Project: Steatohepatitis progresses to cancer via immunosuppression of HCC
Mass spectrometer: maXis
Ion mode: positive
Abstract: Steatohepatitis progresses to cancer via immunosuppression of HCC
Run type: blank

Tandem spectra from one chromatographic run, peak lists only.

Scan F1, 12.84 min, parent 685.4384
573.523 | 556; 574.523 | 417; 615.497 | 1465; 619.568 | 376; 681.540 | 597; 682.537 | 1416; 682.638 | 401; 683.460 | 425; 683.554 | 3977; 685.434 | 9999

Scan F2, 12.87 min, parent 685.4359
609.406 | 377; 615.506 | 680; 616.493 | 621; 619.567 | 528; 681.546 | 515; 682.551 | 1229; 682.646 | 324; 683.510 | 542; 683.559 | 2246; 685.437 | 9999

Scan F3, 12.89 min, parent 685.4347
99.079 | 244; 573.523 | 346; 615.495 | 507; 616.493 | 307; 617.492 | 267; 681.613 | 258; 682.547 | 1484; 682.627 | 568; 683.554 | 2186; 685.434 | 9999

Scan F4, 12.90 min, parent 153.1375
108.056 | 590; 110.068 | 951; 135.928 | 787; 153.136 | 9999

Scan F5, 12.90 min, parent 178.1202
91.053 | 741; 107.073 | 1260; 119.046 | 518; 135.922 | 852; 138.018 | 444; 178.121 | 9999

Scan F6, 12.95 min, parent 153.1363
126.063 | 682; 126.961 | 1330; 153.136 | 9999

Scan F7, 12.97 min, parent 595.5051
83.085 | 524; 285.218 | 541; 314.282 | 576; 510.478 | 524; 529.503 | 680; 574.534 | 803; 575.509 | 698; 582.569 | 558; 593.487 | 2478; 595.510 | 9999

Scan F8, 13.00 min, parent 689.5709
154.021 | 275; 174.998 | 283; 283.720 | 267; 575.527 | 275; 686.432 | 857; 686.519 | 461; 686.581 | 745; 687.485 | 291; 687.549 | 1027; 689.569 | 9999

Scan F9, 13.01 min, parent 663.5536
219.205 | 424; 224.133 | 918; 463.414 | 666; 521.423 | 686; 552.334 | 575; 659.556 | 434; 660.560 | 7192; 661.449 | 928; 661.562 | 2331; 663.555 | 9999

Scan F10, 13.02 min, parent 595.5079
302.310 | 836; 309.282 | 461; 335.304 | 580; 341.164 | 546; 530.506 | 631; 575.535 | 682; 576.571 | 665; 592.568 | 648; 593.494 | 3208; 595.505 | 9999

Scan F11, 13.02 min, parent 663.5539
115.083 | 471; 131.086 | 716; 223.126 | 410; 521.419 | 553; 607.401 | 460; 659.564 | 880; 660.561 | 6191; 661.442 | 696; 661.564 | 1535; 663.553 | 9999

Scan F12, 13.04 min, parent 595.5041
95.089 | 275; 153.122 | 234; 173.131 | 283; 173.151 | 226; 266.282 | 234; 275.267 | 210; 574.537 | 210; 580.553 | 445; 593.492 | 2239; 595.504 | 9999
